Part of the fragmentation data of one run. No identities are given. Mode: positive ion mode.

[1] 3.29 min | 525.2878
peakList <- data.frame(mz = c(271.1118, 309.1272, 309.1669, 388.1931, 475.0325, 525.2910),
  intensity = c(6, 8, 8, 8, 8, 100))

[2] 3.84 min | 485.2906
peakList <- data.frame(mz = c(308.1380, 316.1508, 333.8320, 337.2565, 355.1790, 371.2275, 412.2781, 424.1824, 430.3001, 448.2981, 466.3160, 468.4322, 470.2859, 483.2365),
  intensity = c(41, 56, 50, 80, 49, 55, 91, 45, 100, 45, 47, 48, 42, 80))

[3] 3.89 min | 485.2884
peakList <- data.frame(mz = c(215.1439, 245.1881, 251.1047, 293.2338, 337.2528, 412.2844, 413.2792, 430.2947, 462.0412, 466.3165, 470.2898, 483.2061, 483.2577, 485.2939),
  intensity = c(32, 42, 30, 29, 46, 99, 47, 54, 33, 97, 70, 31, 38, 100))

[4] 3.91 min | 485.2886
peakList <- data.frame(mz = c(223.1448, 227.1498, 259.1266, 263.1439, 295.0676, 337.2552, 412.2810, 413.2721, 430.2998, 431.3033, 466.3167, 467.3234, 470.2848, 485.2917),
  intensity = c(33, 36, 28, 28, 30, 37, 62, 34, 29, 32, 100, 62, 43, 69))

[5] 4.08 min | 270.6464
peakList <- data.frame(mz = c(107.0867, 109.0993, 147.1205, 149.1296, 154.0265, 205.1947, 208.1355, 244.1581, 251.0994, 251.2012, 253.1382, 258.8607, 262.1448, 269.1299),
  intensity = c(41, 29, 28, 49, 28, 27, 29, 29, 43, 45, 62, 29, 100, 40))

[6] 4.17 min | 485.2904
peakList <- data.frame(mz = c(199.1477, 209.1310, 227.1421, 319.2403, 337.2517, 412.2834, 413.2748, 430.2933, 431.2939, 448.3051, 466.3146, 467.3191, 470.2853, 485.2921),
  intensity = c(18, 18, 27, 29, 52, 84, 38, 69, 20, 33, 83, 37, 31, 100))

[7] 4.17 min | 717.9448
peakList <- data.frame(mz = c(337.2506, 412.2828, 413.2885, 414.2892, 430.2968, 448.3050, 466.3149, 467.3153, 485.2891, 488.3017, 504.2625, 505.2660, 522.2709, 717.9432),
  intensity = c(18, 48, 21, 7, 20, 16, 40, 9, 11, 17, 100, 17, 12, 36))

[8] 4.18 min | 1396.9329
peakList <- data.frame(mz = c(337.2525, 412.2836, 413.2885, 430.2951, 431.2993, 448.3054, 449.3092, 466.3175, 467.3185, 468.3208, 931.6249, 932.6271, 933.6335, 1396.9286),
  intensity = c(3, 34, 12, 51, 16, 51, 13, 100, 29, 8, 55, 46, 12, 4))

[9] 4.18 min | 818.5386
peakList <- data.frame(mz = c(337.2508, 351.1451, 351.2118, 353.2303, 412.2823, 431.3002, 448.3053, 465.2004, 466.3160, 467.3159, 488.2976, 488.3781, 489.2993, 490.2953),
  intensity = c(5, 5, 12, 8, 13, 4, 6, 4, 15, 4, 100, 5, 30, 9))

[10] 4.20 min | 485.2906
peakList <- data.frame(mz = c(199.1463, 320.2416, 337.2539, 338.2578, 412.2848, 413.2834, 430.2951, 431.2989, 448.3061, 449.3049, 466.3157, 467.3187, 470.2892, 485.2888),
  intensity = c(18, 21, 47, 23, 100, 36, 51, 18, 40, 20, 58, 40, 29, 85))

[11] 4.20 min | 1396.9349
peakList <- data.frame(mz = c(412.2823, 413.2883, 430.2954, 431.2945, 448.3043, 449.3104, 466.3142, 467.3172, 931.6299, 931.7565, 932.6254, 933.6208, 934.6433, 1396.9199),
  intensity = c(27, 14, 43, 37, 66, 9, 100, 21, 64, 12, 52, 14, 9, 10))

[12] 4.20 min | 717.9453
peakList <- data.frame(mz = c(337.2564, 338.2537, 412.2848, 413.2859, 430.2982, 431.2973, 448.2994, 466.3185, 467.3255, 488.3000, 504.2614, 505.2643, 522.2779, 717.9379),
  intensity = c(19, 16, 100, 35, 24, 22, 20, 43, 17, 26, 65, 26, 21, 25))

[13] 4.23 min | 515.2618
peakList <- data.frame(mz = c(100.1137, 213.0970, 235.1297, 293.1347, 297.1324, 330.2263, 357.1829, 389.1145, 405.2334, 409.1829, 485.0940, 515.2621),
  intensity = c(8, 4, 3, 6, 3, 4, 3, 5, 5, 3, 4, 100))

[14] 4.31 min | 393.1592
peakList <- data.frame(mz = c(105.0663, 149.0233, 243.1120, 244.1146, 246.0876, 266.0781, 274.1085, 279.1928, 289.0980, 290.1045, 350.9691, 391.2057, 391.2753, 393.1604),
  intensity = c(10, 11, 6, 6, 11, 7, 15, 6, 16, 14, 6, 7, 7, 100))

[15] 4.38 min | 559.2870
peakList <- data.frame(mz = c(131.1103, 142.0614, 166.0969, 253.1562, 293.1403, 337.1459, 372.2436, 540.4631, 543.2991, 557.3024, 559.2886),
  intensity = c(5, 7, 5, 4, 7, 5, 5, 6, 4, 8, 100))

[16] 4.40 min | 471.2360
peakList <- data.frame(mz = c(136.0836, 215.0987, 264.0510, 301.0915, 309.1074, 434.1446, 468.3136, 469.2245, 469.2714, 471.2363),
  intensity = c(2, 1, 2, 2, 2, 2, 2, 2, 1, 100))

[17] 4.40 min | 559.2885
peakList <- data.frame(mz = c(155.0669, 249.1084, 281.1635, 289.1631, 292.1221, 293.1330, 337.1590, 337.1957, 349.2608, 411.1036, 470.1426, 521.8364, 549.7032, 559.2880),
  intensity = c(1, 1, 1, 1, 1, 1, 2, 1, 1, 1, 1, 1, 1, 100))

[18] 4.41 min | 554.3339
peakList <- data.frame(mz = c(121.0651, 135.0818, 161.0970, 179.1214, 187.1104, 223.1311, 224.1394, 267.1584, 268.1614, 311.1820, 355.2107, 537.3062, 538.3101, 554.3318),
  intensity = c(37, 61, 31, 21, 25, 56, 44, 100, 72, 75, 37, 88, 25, 35))

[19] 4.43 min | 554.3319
peakList <- data.frame(mz = c(55.8974, 135.0801, 161.0928, 162.0870, 223.1333, 267.1595, 268.1697, 311.1833, 312.1927, 332.9132, 537.3098, 537.3856, 538.3027, 554.3286),
  intensity = c(18, 35, 23, 20, 62, 100, 48, 53, 23, 19, 24, 20, 47, 21))

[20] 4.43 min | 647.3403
peakList <- data.frame(mz = c(156.0808, 178.8299, 197.1321, 247.1067, 345.2249, 370.1055, 437.1977, 470.2503, 536.9789, 645.3311, 647.3416),
  intensity = c(4, 4, 5, 4, 5, 4, 3, 5, 4, 5, 100))

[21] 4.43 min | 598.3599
peakList <- data.frame(mz = c(127.0376, 133.0889, 135.0802, 223.1308, 267.1569, 311.1812, 324.1824, 355.2175, 435.6707, 581.3333, 582.3336, 583.2986, 595.3093, 598.3532),
  intensity = c(21, 35, 25, 26, 35, 36, 21, 24, 22, 100, 29, 21, 23, 22))

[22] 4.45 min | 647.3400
peakList <- data.frame(mz = c(177.0856, 471.2124, 505.2130, 630.9957, 647.3402),
  intensity = c(4, 5, 3, 5, 100))

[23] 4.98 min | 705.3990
peakList <- data.frame(mz = c(177.0883, 178.0886, 207.0998, 208.1027, 283.1548, 284.1538, 359.2043, 361.2141, 377.2207, 437.1923, 438.1940, 673.3675, 674.3790, 703.3843),
  intensity = c(72, 18, 100, 22, 45, 11, 47, 10, 10, 14, 9, 33, 22, 12))

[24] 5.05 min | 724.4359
peakList <- data.frame(mz = c(149.0977, 303.1202, 398.8839, 437.0493, 437.1927, 438.1974, 439.1983),
  intensity = c(3, 3, 2, 2, 100, 25, 11))

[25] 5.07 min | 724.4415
peakList <- data.frame(mz = c(173.0185, 307.1553, 311.2749, 437.1934, 437.5316, 438.1967, 439.1950, 453.6775),
  intensity = c(5, 6, 4, 100, 5, 45, 16, 5))

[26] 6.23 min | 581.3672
peakList <- data.frame(mz = c(85.9087, 159.1279, 183.0927, 291.1847, 338.2715, 480.2653, 512.0868, 579.2999, 581.3653),
  intensity = c(9, 9, 7, 8, 7, 9, 8, 6, 100))

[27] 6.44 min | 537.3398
peakList <- data.frame(mz = c(199.1021, 233.1622, 259.1153, 262.0701, 287.1413, 491.0159, 497.9947, 512.2333, 521.0909, 537.3397),
  intensity = c(4, 5, 5, 7, 4, 5, 8, 4, 6, 100))

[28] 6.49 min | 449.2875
peakList <- data.frame(mz = c(143.0860, 156.0778, 325.1639, 329.0197, 427.7076, 437.1840, 438.7975, 449.2859),
  intensity = c(7, 7, 7, 7, 7, 7, 7, 100))

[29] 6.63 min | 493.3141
peakList <- data.frame(mz = c(171.0627, 251.1182, 259.1176, 351.7170, 381.1947, 493.3124),
  intensity = c(5, 6, 13, 8, 5, 100))

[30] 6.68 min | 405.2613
peakList <- data.frame(mz = c(153.0368, 171.0582, 270.2438, 293.1467, 331.3649, 333.1612, 359.2350, 403.2379, 403.2700, 405.2591),
  intensity = c(12, 5, 6, 7, 8, 7, 5, 7, 10, 100))

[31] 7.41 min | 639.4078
peakList <- data.frame(mz = c(130.0897, 157.1022, 186.0898, 196.0862, 197.1389, 221.1542, 254.1559, 310.1815, 325.2178, 338.2157, 359.1983, 481.5780, 554.2959, 639.4061),
  intensity = c(5, 6, 4, 4, 8, 8, 5, 5, 4, 5, 5, 4, 5, 100))

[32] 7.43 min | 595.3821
peakList <- data.frame(mz = c(319.2024, 344.1442, 369.2089, 461.8603, 510.2752, 593.3047, 595.3812),
  intensity = c(4, 3, 4, 4, 3, 3, 100))

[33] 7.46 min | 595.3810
peakList <- data.frame(mz = c(128.0605, 170.0895, 200.1019, 227.2018, 231.1016, 253.1371, 260.1770, 301.1498, 334.1988, 337.2007, 481.2808, 509.2795, 510.2771, 595.3813),
  intensity = c(4, 3, 2, 4, 3, 2, 3, 3, 2, 4, 3, 4, 4, 100))

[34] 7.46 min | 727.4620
peakList <- data.frame(mz = c(248.2048, 261.1446, 334.8751, 405.2450, 591.1000, 618.0131, 714.9809, 724.5131, 727.4578),
  intensity = c(9, 6, 5, 6, 7, 7, 6, 13, 100))

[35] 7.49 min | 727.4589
peakList <- data.frame(mz = c(375.2181, 435.2163, 455.7471, 545.8621, 727.4593),
  intensity = c(4, 5, 7, 8, 100))

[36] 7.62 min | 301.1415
peakList <- data.frame(mz = c(93.0085, 125.0916, 139.0798, 212.2383, 247.0628, 265.0948, 267.0162, 281.0500, 283.0423, 299.1912, 301.1418),
  intensity = c(6, 6, 7, 7, 7, 6, 10, 11, 8, 4, 100))

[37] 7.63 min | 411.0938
peakList <- data.frame(mz = c(109.1029, 123.1175, 226.0475, 228.9182, 261.1985, 308.3595, 377.3180, 378.9965, 387.1982, 389.1731, 393.7099, 396.1427, 409.2519, 411.0945),
  intensity = c(4, 4, 5, 4, 4, 5, 4, 4, 4, 4, 4, 4, 4, 100))

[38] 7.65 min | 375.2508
peakList <- data.frame(mz = c(146.0858, 319.2699, 331.2019, 357.0663, 373.1928, 373.2226, 375.2504),
  intensity = c(6, 8, 5, 7, 7, 5, 100))

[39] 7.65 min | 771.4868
peakList <- data.frame(mz = c(162.0589, 301.1620, 375.2657, 385.9700, 493.2619, 505.0302, 587.5636, 698.2512, 767.5347, 768.5323, 771.4841),
  intensity = c(8, 8, 7, 7, 5, 6, 6, 6, 8, 5, 100))

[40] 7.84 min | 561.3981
peakList <- data.frame(mz = c(165.0757, 205.9834, 285.1660, 289.9211, 293.1716, 307.1630, 323.1841, 410.0718, 419.6886, 439.7317, 521.2524, 559.3106, 559.4052, 561.3975),
  intensity = c(8, 7, 9, 9, 12, 7, 8, 8, 9, 8, 7, 6, 6, 100))

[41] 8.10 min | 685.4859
peakList <- data.frame(mz = c(133.0990, 208.2130, 339.1378, 380.2479, 419.1877, 537.9232, 546.1609, 599.1349, 653.4106, 685.4876),
  intensity = c(5, 5, 4, 4, 6, 6, 5, 3, 3, 100))

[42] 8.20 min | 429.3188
peakList <- data.frame(mz = c(128.0698, 153.0430, 161.1335, 185.1361, 254.1213, 271.1480, 315.1573, 429.3181),
  intensity = c(7, 5, 5, 6, 7, 5, 5, 100))

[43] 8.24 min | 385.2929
peakList <- data.frame(mz = c(153.0629, 181.0486, 196.0724, 300.0667, 312.1463, 338.1978, 383.2591, 385.2905),
  intensity = c(4, 3, 4, 3, 5, 4, 3, 100))

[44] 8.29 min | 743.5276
peakList <- data.frame(mz = c(165.1217, 265.1989, 283.2314, 305.2591, 401.1935, 405.2832, 533.2147, 587.7983, 629.4217, 711.4989, 712.4958, 724.5150, 741.4700, 743.5292),
  intensity = c(1, 1, 1, 1, 1, 1, 1, 1, 1, 1, 1, 1, 1, 100))

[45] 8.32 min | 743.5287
peakList <- data.frame(mz = c(121.0758, 123.0798, 167.0874, 305.2065, 315.1644, 352.2623, 362.1629, 380.2417, 412.2246, 547.3243, 611.8386, 711.5063, 741.4625, 743.5272),
  intensity = c(1, 1, 1, 1, 1, 1, 1, 1, 1, 1, 1, 1, 1, 100))

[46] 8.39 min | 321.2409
peakList <- data.frame(mz = c(149.1319, 156.9851, 249.1428, 270.1581, 315.1561, 318.7195, 319.1906, 319.2221, 321.2398),
  intensity = c(7, 7, 7, 7, 5, 7, 5, 16, 100))

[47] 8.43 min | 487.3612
peakList <- data.frame(mz = c(147.1182, 183.1159, 209.0804, 259.1662, 321.1778, 485.1112, 487.3586),
  intensity = c(5, 6, 7, 5, 7, 19, 100))

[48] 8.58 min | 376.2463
peakList <- data.frame(mz = c(75.8837, 119.0870, 135.1234, 136.1147, 143.0839, 150.9540, 164.1053, 181.0280, 195.1205, 202.1218, 309.1744, 354.1593, 374.2443, 376.2464),
  intensity = c(8, 7, 7, 13, 6, 9, 8, 8, 18, 6, 8, 7, 8, 100))

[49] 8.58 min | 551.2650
peakList <- data.frame(mz = c(119.0856, 295.1592, 317.1237, 323.1445, 371.2257, 436.2499, 461.2244, 463.2253, 483.2641, 506.2502, 523.2556, 533.2484, 549.3520, 551.2623),
  intensity = c(8, 9, 11, 8, 11, 9, 8, 8, 8, 10, 10, 16, 14, 100))

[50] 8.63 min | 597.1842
peakList <- data.frame(mz = c(184.1263, 467.1173, 482.1385, 495.1523, 496.1546, 497.1599, 498.1695, 551.1781, 553.1815, 568.1461, 570.1434, 570.1864, 573.1849, 597.1844),
  intensity = c(12, 11, 13, 15, 11, 17, 13, 16, 12, 13, 10, 11, 10, 100))

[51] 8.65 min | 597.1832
peakList <- data.frame(mz = c(467.1188, 468.1267, 482.1377, 484.1400, 495.1467, 496.1535, 497.1717, 499.1605, 551.1773, 569.1874, 570.1984, 571.1832, 573.1910, 597.1837),
  intensity = c(9, 14, 10, 10, 11, 19, 14, 14, 22, 29, 11, 15, 10, 100))

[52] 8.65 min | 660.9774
peakList <- data.frame(mz = c(134.9754, 228.0484, 301.0081, 316.0750, 324.0588, 335.9836, 361.2355, 404.0365, 424.0032, 426.0148, 461.9848, 557.0031, 658.9795, 660.9759),
  intensity = c(10, 15, 10, 10, 13, 10, 14, 12, 10, 12, 11, 10, 66, 100))

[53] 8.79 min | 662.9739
peakList <- data.frame(mz = c(110.9581, 136.9717, 156.9361, 164.9651, 192.0931, 228.0528, 242.0630, 246.0579, 265.0368, 352.0582, 461.9827, 463.9753, 660.9755, 662.9732),
  intensity = c(10, 9, 10, 10, 11, 13, 10, 9, 13, 9, 9, 9, 76, 100))

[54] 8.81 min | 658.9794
peakList <- data.frame(mz = c(227.0625, 228.0478, 264.0229, 265.0389, 285.1037, 300.0018, 388.0333, 424.0038, 426.0048, 461.9864, 521.0388, 524.0244, 559.0135, 658.9813),
  intensity = c(10, 14, 12, 8, 7, 7, 15, 12, 10, 10, 7, 7, 7, 100))

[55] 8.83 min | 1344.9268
peakList <- data.frame(mz = c(612.9949, 644.9797, 646.9825, 648.9820, 650.9776, 680.9605, 681.9633, 682.9581, 683.9642, 684.9557, 685.9598, 686.9509, 687.9530, 688.9485),
  intensity = c(11, 11, 20, 19, 12, 37, 12, 80, 23, 100, 26, 45, 11, 18))

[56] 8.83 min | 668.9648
peakList <- data.frame(mz = c(280.0706, 348.2777, 468.0145, 489.0571, 595.1655, 596.1743, 597.1641, 599.1705, 664.9694, 665.9767, 666.5153, 666.9699, 667.3940, 668.9656),
  intensity = c(10, 12, 9, 10, 14, 13, 16, 9, 35, 30, 9, 100, 16, 36))

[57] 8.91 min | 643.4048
peakList <- data.frame(mz = c(319.2231, 325.2006, 325.2663, 341.1797, 342.1834, 343.1853, 359.1918, 361.1898, 361.2178, 557.0292, 611.0239, 623.2492, 641.3972, 643.4094),
  intensity = c(3, 3, 5, 100, 31, 3, 12, 3, 3, 3, 4, 3, 3, 4))

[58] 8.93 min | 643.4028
peakList <- data.frame(mz = c(144.0990, 265.0579, 325.1994, 341.1789, 342.1805, 343.1922, 359.1911, 360.1954, 519.0710, 555.0320, 609.0129, 641.2518, 641.3179, 641.4067),
  intensity = c(7, 6, 6, 100, 23, 10, 8, 7, 7, 6, 9, 6, 6, 5))

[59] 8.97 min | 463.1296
peakList <- data.frame(mz = c(207.0302, 223.0627, 224.0641, 225.0434, 226.0473, 281.0521, 297.0814, 298.0827, 299.0625, 301.0597, 355.0698, 356.0677, 371.0997, 429.0895),
  intensity = c(27, 59, 17, 53, 21, 35, 32, 12, 100, 14, 23, 20, 15, 13))

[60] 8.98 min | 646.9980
peakList <- data.frame(mz = c(337.2676, 392.0427, 485.0863, 503.0770, 557.0286, 595.0081, 609.0149, 610.0278, 611.0234, 612.0355, 613.0173, 614.0135, 644.9994, 646.9986),
  intensity = c(11, 15, 10, 11, 19, 20, 14, 12, 15, 11, 17, 11, 29, 100))

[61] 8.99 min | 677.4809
peakList <- data.frame(mz = c(111.0864, 143.0861, 287.1473, 317.1761, 319.2162, 353.2309, 374.3080, 484.3031, 489.0910, 525.0692, 633.3726, 638.9883, 674.9760, 677.4800),
  intensity = c(9, 8, 8, 7, 6, 6, 6, 6, 10, 8, 7, 9, 8, 100))

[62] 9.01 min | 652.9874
peakList <- data.frame(mz = c(318.1002, 337.2729, 337.9874, 394.0447, 459.2867, 466.0019, 595.0126, 613.0146, 614.0197, 615.0187, 616.0071, 649.9970, 650.9904, 652.9863),
  intensity = c(8, 8, 7, 7, 8, 9, 7, 10, 9, 7, 7, 17, 100, 18))

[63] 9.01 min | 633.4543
peakList <- data.frame(mz = c(193.0970, 288.2001, 300.2141, 301.0175, 303.0325, 309.7305, 335.2567, 400.1568, 545.0085, 597.0009, 598.9962, 616.4114, 630.9874, 633.4575),
  intensity = c(6, 7, 7, 6, 6, 6, 8, 7, 7, 12, 6, 8, 17, 100))

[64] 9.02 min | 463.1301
peakList <- data.frame(mz = c(207.0324, 223.0645, 224.0645, 225.0444, 226.0405, 227.0361, 281.0505, 283.0389, 297.0846, 298.0835, 299.0628, 300.0621, 355.0680, 371.1007),
  intensity = c(28, 100, 20, 59, 28, 21, 62, 15, 29, 15, 72, 19, 32, 26))

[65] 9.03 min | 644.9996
peakList <- data.frame(mz = c(193.1021, 267.0512, 426.0226, 428.0273, 483.0790, 521.0555, 555.0306, 557.0293, 559.0373, 591.0237, 609.0226, 611.0193, 613.0149, 645.0004),
  intensity = c(32, 19, 28, 22, 18, 19, 19, 21, 23, 27, 18, 43, 31, 100))

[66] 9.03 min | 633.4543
peakList <- data.frame(mz = c(156.0968, 178.1603, 229.0759, 296.2093, 303.1881, 310.7423, 331.2265, 390.0462, 430.1959, 469.0692, 539.7604, 599.0432, 630.9814, 633.4550),
  intensity = c(7, 6, 10, 6, 6, 7, 7, 8, 6, 11, 6, 6, 10, 100))

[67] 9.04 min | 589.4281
peakList <- data.frame(mz = c(133.1036, 203.1077, 283.1477, 301.1494, 317.1798, 318.1832, 335.1896, 362.2944, 362.8009, 487.2146, 489.2195, 553.4162, 586.3828, 589.4291),
  intensity = c(9, 9, 11, 8, 10, 17, 10, 10, 9, 9, 9, 8, 12, 100))

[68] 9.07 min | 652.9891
peakList <- data.frame(mz = c(392.0490, 459.2805, 581.0280, 613.0221, 614.0218, 615.0088, 615.0633, 617.0065, 632.9724, 633.9937, 648.9976, 649.9993, 650.9920, 652.9862),
  intensity = c(8, 13, 9, 9, 9, 20, 8, 11, 8, 8, 22, 41, 100, 30))

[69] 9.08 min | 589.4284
peakList <- data.frame(mz = c(207.1495, 335.1851, 408.3376, 409.3497, 487.2342, 586.4161, 586.4726, 587.3893, 589.4269),
  intensity = c(5, 4, 5, 5, 3, 4, 4, 6, 100))

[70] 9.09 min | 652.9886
peakList <- data.frame(mz = c(125.0159, 193.0933, 317.1875, 459.2850, 465.9901, 474.7373, 595.1779, 613.0204, 615.0116, 648.9942, 649.4177, 649.9905, 650.9949, 652.9901),
  intensity = c(9, 10, 11, 20, 10, 10, 12, 22, 14, 13, 10, 24, 100, 34))

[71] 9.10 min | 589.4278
peakList <- data.frame(mz = c(135.1165, 157.0450, 225.0425, 256.9920, 303.1898, 319.1245, 319.2300, 334.7409, 401.1876, 485.1867, 487.2018, 524.6658, 575.2950, 589.4266),
  intensity = c(6, 5, 4, 5, 5, 6, 4, 5, 6, 4, 4, 5, 5, 100))

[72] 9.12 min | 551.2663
peakList <- data.frame(mz = c(145.0290, 223.0937, 435.2189, 449.1992, 461.2343, 463.2153, 477.2543, 495.2663, 510.2742, 523.2729, 524.2779, 533.2556, 534.2532, 551.2644),
  intensity = c(6, 6, 7, 6, 7, 11, 8, 8, 7, 13, 8, 23, 11, 100))

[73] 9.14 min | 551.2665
peakList <- data.frame(mz = c(299.1967, 311.1906, 446.2145, 449.2290, 460.2275, 461.2266, 463.2094, 478.2350, 495.2726, 523.2639, 533.2614, 534.2678, 549.3730, 551.2642),
  intensity = c(12, 9, 7, 8, 9, 8, 10, 7, 7, 15, 20, 7, 6, 100))

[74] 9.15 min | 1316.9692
peakList <- data.frame(mz = c(525.0709, 595.0301, 597.0260, 599.0256, 631.0043, 633.0010, 634.9974, 666.9799, 668.9796, 669.9820, 670.9763, 672.9713, 673.9752, 674.9665),
  intensity = c(17, 19, 25, 14, 25, 57, 42, 35, 89, 29, 100, 45, 16, 17))

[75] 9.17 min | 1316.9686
peakList <- data.frame(mz = c(597.0255, 599.0244, 631.0042, 633.0026, 634.0037, 634.9990, 636.0010, 636.9932, 666.9853, 668.9792, 669.9783, 670.9775, 671.9779, 672.9749),
  intensity = c(30, 16, 27, 54, 16, 42, 16, 22, 21, 100, 24, 93, 21, 35))

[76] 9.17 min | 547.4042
peakList <- data.frame(mz = c(287.1914, 293.1796, 294.1843, 311.1909, 312.1885, 329.1989, 449.2313, 461.2373, 463.2242, 523.2833, 533.2558, 536.2367, 545.4032, 547.4069),
  intensity = c(7, 26, 10, 48, 10, 33, 7, 10, 11, 11, 43, 8, 100, 19))

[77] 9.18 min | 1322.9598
peakList <- data.frame(mz = c(597.0228, 598.0270, 599.0234, 633.0042, 635.0014, 636.0073, 637.0014, 668.9764, 669.9840, 670.9763, 671.9773, 672.9723, 673.9727, 674.9723),
  intensity = c(25, 16, 25, 22, 51, 25, 36, 35, 30, 100, 36, 77, 27, 35))

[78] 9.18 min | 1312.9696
peakList <- data.frame(mz = c(525.0724, 595.0244, 597.0283, 631.0029, 633.0046, 634.0099, 634.9984, 666.9794, 667.9852, 668.9802, 669.9814, 670.9752, 671.9789, 672.9677),
  intensity = c(17, 17, 22, 36, 59, 11, 27, 62, 11, 100, 22, 74, 26, 26))

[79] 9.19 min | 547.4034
peakList <- data.frame(mz = c(293.1789, 294.1843, 311.1908, 312.1910, 329.2005, 461.2334, 463.2129, 477.2181, 477.2667, 494.2629, 523.2681, 533.2571, 545.4016, 547.4067),
  intensity = c(38, 10, 70, 22, 27, 10, 13, 9, 11, 10, 19, 56, 100, 28))

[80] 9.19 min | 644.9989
peakList <- data.frame(mz = c(190.0267, 265.0503, 392.2486, 428.0179, 519.0587, 533.9594, 593.0201, 609.0204, 610.0380, 611.0291, 612.0283, 613.0242, 642.5189, 644.9979),
  intensity = c(15, 18, 38, 16, 16, 16, 19, 18, 17, 24, 23, 31, 16, 100))

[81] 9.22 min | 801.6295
peakList <- data.frame(mz = c(293.1780, 294.1867, 311.1892, 312.1924, 325.2745, 329.1991, 330.2004, 411.3492, 472.3699, 473.2641, 487.3507, 547.4034, 548.4095, 549.4124),
  intensity = c(41, 8, 75, 16, 9, 32, 10, 5, 6, 5, 5, 100, 31, 5))

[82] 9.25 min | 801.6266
peakList <- data.frame(mz = c(269.0947, 293.1786, 294.1750, 311.1892, 312.1904, 329.1990, 330.2023, 333.1890, 435.3589, 473.2643, 547.4022, 548.4052, 549.4045, 659.4756),
  intensity = c(5, 50, 11, 86, 34, 41, 14, 7, 5, 6, 100, 38, 8, 6))

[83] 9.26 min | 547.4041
peakList <- data.frame(mz = c(293.1793, 294.1843, 311.1892, 312.1924, 329.2007, 330.1951, 421.2421, 433.1966, 493.2626, 521.2562, 522.2587, 533.2761, 545.4006, 547.4036),
  intensity = c(40, 11, 100, 15, 19, 6, 8, 8, 11, 39, 8, 13, 69, 18))

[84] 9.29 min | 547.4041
peakList <- data.frame(mz = c(293.1790, 294.1827, 311.1899, 312.1917, 329.1990, 330.2049, 420.2317, 421.2357, 433.1986, 493.2589, 521.2549, 522.2571, 545.4027, 547.4030),
  intensity = c(55, 13, 100, 39, 47, 14, 16, 21, 12, 29, 49, 22, 38, 25))

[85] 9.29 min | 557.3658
peakList <- data.frame(mz = c(129.8902, 196.1392, 215.0698, 245.1081, 299.1959, 300.2024, 305.2507, 311.1858, 323.2336, 465.3307, 525.2993, 555.2823, 555.4192, 557.3641),
  intensity = c(7, 6, 10, 5, 12, 14, 6, 8, 5, 5, 7, 11, 6, 100))

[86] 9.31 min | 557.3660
peakList <- data.frame(mz = c(152.0825, 169.1028, 229.0804, 285.2764, 299.1962, 300.1971, 301.1811, 302.7101, 307.1517, 515.2957, 537.3947, 555.2753, 555.4130, 557.3616),
  intensity = c(8, 6, 9, 8, 39, 36, 6, 9, 6, 6, 5, 7, 7, 100))

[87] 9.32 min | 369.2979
peakList <- data.frame(mz = c(129.0742, 132.1000, 163.1545, 169.1039, 185.1343, 237.2257, 271.2246, 305.2448, 325.2190, 327.2220, 350.3069, 355.0696, 367.2478, 369.2983),
  intensity = c(8, 7, 7, 7, 8, 10, 8, 7, 5, 7, 5, 5, 6, 100))

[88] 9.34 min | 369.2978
peakList <- data.frame(mz = c(105.0702, 131.0828, 132.1012, 135.1187, 155.0597, 197.0743, 233.1256, 293.1719, 329.1892, 349.3234, 363.0567, 367.1818, 367.2536, 369.2967),
  intensity = c(5, 4, 7, 5, 4, 5, 5, 5, 5, 4, 4, 5, 6, 100))

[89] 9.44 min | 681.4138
peakList <- data.frame(mz = c(183.0648, 266.0941, 312.1464, 325.2719, 345.2434, 347.2010, 369.2452, 530.3209, 662.2426, 663.4370, 670.0036, 678.9806, 679.4308, 681.4146),
  intensity = c(7, 7, 8, 8, 10, 8, 9, 7, 7, 9, 7, 8, 11, 100))

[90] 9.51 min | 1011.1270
peakList <- data.frame(mz = c(603.3685, 659.4247, 660.4370, 679.4276, 681.1847, 681.4134, 681.5740, 681.9132, 682.4128, 682.9167, 682.9799, 683.4213, 684.4320),
  intensity = c(2, 3, 2, 2, 2, 100, 2, 33, 35, 8, 2, 9, 2))

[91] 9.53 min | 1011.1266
peakList <- data.frame(mz = c(681.4126, 681.9127, 682.4154, 682.9132, 683.4175, 1011.1243),
  intensity = c(100, 23, 43, 5, 9, 2))

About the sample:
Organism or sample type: Cyanobacteria
Mass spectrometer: maXis
Preparation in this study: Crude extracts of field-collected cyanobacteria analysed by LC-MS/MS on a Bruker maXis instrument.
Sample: material: field-collected marine cyanobacteria crude extract; method: maXis LC-MS/MS
Title: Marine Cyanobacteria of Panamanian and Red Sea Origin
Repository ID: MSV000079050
